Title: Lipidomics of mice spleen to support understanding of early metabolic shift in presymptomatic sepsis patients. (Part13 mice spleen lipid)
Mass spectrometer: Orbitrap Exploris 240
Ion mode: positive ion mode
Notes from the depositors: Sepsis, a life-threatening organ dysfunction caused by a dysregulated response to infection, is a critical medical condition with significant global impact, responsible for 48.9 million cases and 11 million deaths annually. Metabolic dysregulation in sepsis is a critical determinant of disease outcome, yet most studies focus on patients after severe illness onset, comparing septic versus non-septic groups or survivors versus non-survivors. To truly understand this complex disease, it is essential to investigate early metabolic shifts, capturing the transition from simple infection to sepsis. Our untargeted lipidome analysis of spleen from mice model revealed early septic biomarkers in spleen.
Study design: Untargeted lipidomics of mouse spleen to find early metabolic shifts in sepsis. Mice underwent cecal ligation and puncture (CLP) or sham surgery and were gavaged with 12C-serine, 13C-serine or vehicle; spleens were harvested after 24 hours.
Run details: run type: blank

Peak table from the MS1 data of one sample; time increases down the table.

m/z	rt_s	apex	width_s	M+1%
331.916	33	4.8e4	3	-
608.386	34	1.7e5	3	-
652.412	34	1.2e5	3	-
278.893	34	9.7e4	7	-
301.141	34	6.6e4	7	-
696.438	34	6.5e4	5	54
275.196	34	5.3e4	3	-
295.957	34	4.7e4	8	-
362.926	35	2.2e5	2	-
492.884	35	2.0e5	3	-
498.901	35	1.9e5	2	-
257.101	35	1.9e5	2	-
305.157	35	1.7e5	3	-
325.173	35	1.5e5	2	-
412.210	35	1.5e5	3	-
560.872	35	1.4e5	3	-
628.859	35	1.4e5	3	-
267.077	35	1.3e5	3	-
696.847	35	1.3e5	3	-
235.119	35	1.1e5	4	-
275.110	35	1.0e5	3	-
485.112	35	9.0e4	3	-
231.084	35	8.8e4	3	-
267.132	35	8.7e4	3	-
371.227	35	8.0e4	3	-
272.944	35	5.8e4	5	-
335.125	35	4.7e4	6	-
317.138	35	2.0e5	2	-
319.199	35	1.7e5	3	-
261.112	35	1.2e5	3	-
300.202	35	1.2e5	4	-
210.110	35	1.0e5	4	-
311.233	36	1.7e5	3	-
231.120	36	1.2e5	3	-
297.217	36	7.6e4	3	-
245.136	36	7.4e4	3	-
554.855	36	6.7e4	3	-
622.843	36	5.0e4	3	-
325.249	37	2.1e5	3	22
225.110	37	1.3e5	4	-
259.152	37	9.2e4	5	-
486.867	37	7.8e4	5	-
287.148	37	6.8e4	5	-
269.137	37	6.2e4	3	-
283.152	37	5.9e4	3	-
227.128	37	5.1e4	5	-
321.168	37	4.9e4	5	-
209.117	37	4.8e4	4	-
267.180	37	4.8e4	3	-
271.152	37	1.9e5	2	-
367.238	37	1.8e5	2	36
220.935	37	1.6e5	7	-
418.880	37	1.3e5	6	-
321.131	37	8.9e4	3	-
375.262	37	7.3e4	3	-
249.170	37	7.2e4	3	-
263.164	37	6.8e4	5	-
449.149	37	6.3e4	3	-
253.143	37	6.2e4	5	-
548.838	37	5.6e4	6	-
1040.632	37	5.1e4	11	-
323.184	37	5.0e4	5	-
265.142	37	4.8e4	4	-
324.238	38	1.5e5	3	-
329.194	38	1.3e5	3	-
231.159	38	1.2e5	3	-
535.335	38	1.1e5	9	-
262.218	38	1.1e5	3	-
289.201	38	1.0e5	3	-
499.816	38	9.8e4	9	-
281.174	38	9.2e4	9	-
279.158	38	8.1e4	5	-
255.158	38	6.5e4	8	-
267.158	38	5.7e4	8	-
203.143	38	5.5e4	4	-
246.206	38	5.3e4	3	-
279.180	38	5.1e4	7	-
260.203	39	2.2e5	3	-
353.280	39	9.4e4	3	-
244.191	39	6.0e4	3	-
232.227	39	5.8e4	6	-
264.232	39	1.1e5	3	-
225.148	39	7.6e4	4	-
367.295	39	5.8e4	3	-
372.274	39	5.2e4	6	-
440.322	40	2.1e5	4	34
304.263	40	1.8e5	3	32
207.159	40	8.8e4	3	-
283.190	40	7.0e4	13	-
265.180	40	6.5e4	10	-
265.201	41	8.3e4	4	-
412.291	41	8.3e4	3	-
381.311	41	7.8e4	4	-
248.222	41	7.7e4	3	-
291.195	41	6.9e4	12	-
239.164	41	6.2e4	8	-
480.850	41	6.2e4	25	-
425.311	41	5.7e4	3	-
221.153	41	4.9e4	9	-
250.178	41	1.7e5	4	-
498.364	41	1.4e5	3	31
323.243	41	1.1e5	3	-
340.270	41	9.6e4	2	-
500.379	42	2.2e5	3	27
306.264	42	1.7e5	5	-
309.206	42	7.8e4	8	-
211.169	42	5.7e4	5	-
237.148	42	5.4e4	9	-
398.311	43	1.4e5	3	-
288.234	43	8.1e4	3	-
313.097	43	7.5e4	4	-
556.406	43	7.3e4	5	-
307.189	43	5.3e4	9	-
558.422	43	1.7e5	15	34
330.264	43	7.6e4	7	-
311.222	43	6.0e4	16	-
260.222	44	2.1e5	5	-
260.259	44	8.2e4	4	-
219.138	44	7.3e4	3	-
484.348	44	5.8e4	6	-
356.279	44	5.2e4	14	-
235.169	44	4.9e4	10	-
432.238	45	1.6e5	4	32
456.353	45	1.2e5	5	-
213.146	45	6.2e4	3	-
223.169	45	6.0e4	11	-
614.449	45	5.2e4	7	-
475.288	45	5.2e4	6	-
293.211	45	5.1e4	9	-
306.290	45	5.1e4	3	-
237.185	45	6.2e4	12	-
542.390	45	4.9e4	8	-
249.185	46	1.2e5	9	-
276.253	46	9.2e4	3	-
293.232	46	7.4e4	3	-
285.206	46	6.5e4	10	-
674.504	47	6.9e4	5	-
474.285	47	2.2e5	7	-
343.295	47	1.5e5	4	-
318.281	47	1.4e5	3	-
251.201	47	1.1e5	15	-
269.211	47	9.7e4	21	-
609.881	47	4.8e4	50	-
387.193	48	1.8e5	3	-
368.300	48	8.1e4	3	-
432.252	48	7.8e4	3	-
351.274	48	7.2e4	3	-
694.521	48	5.8e4	12	-
437.194	48	1.6e5	6	39
453.167	48	1.4e5	5	-
358.295	48	6.5e4	9	-
342.300	48	6.0e4	3	-
357.067	48	5.2e4	5	-
300.915	48	4.8e4	11	-
436.149	48	4.8e4	4	-
356.070	49	1.1e5	4	-
302.269	49	8.8e4	3	-
313.237	49	6.7e4	14	-
821.279	49	5.4e4	33	-
335.220	49	4.8e4	7	-
375.322	50	8.1e4	3	-
315.269	50	6.4e4	3	-
223.116	50	5.3e4	22	-
529.414	50	5.3e4	21	-
781.584	50	4.8e4	12	-
316.265	50	2.1e5	4	-
426.342	50	1.8e5	6	28
242.248	50	8.6e4	3	-
316.284	50	8.5e4	3	-
270.206	50	7.5e4	3	-
326.269	50	6.6e4	3	-
447.283	50	5.8e4	4	-
442.272	50	5.2e4	3	-
260.258	51	7.8e4	3	-
384.311	51	5.6e4	14	-
214.253	51	5.1e4	5	-
542.207	51	5.0e4	3	-
202.216	54	5.1e4	3	-
277.216	54	6.3e4	8	-
221.117	54	5.1e4	3	-
478.322	55	8.1e4	5	-
381.254	56	1.1e5	3	-
241.216	56	5.9e4	6	-
542.426	56	5.8e4	5	-
335.125	57	7.1e4	4	-
487.092	57	6.0e4	5	-
351.099	57	4.7e4	4	-
313.144	58	5.5e4	5	-
358.201	58	5.4e4	5	-
447.099	58	1.0e5	7	-
510.168	58	6.5e4	7	-
347.212	58	5.7e4	3	-
429.089	59	9.8e4	9	-
430.089	59	4.9e4	7	-
301.249	60	1.4e5	3	-
412.863	60	9.8e4	81	-
302.269	60	7.5e4	7	-
301.140	61	1.0e5	3	-
271.227	61	6.1e4	6	-
253.180	62	1.0e5	4	-
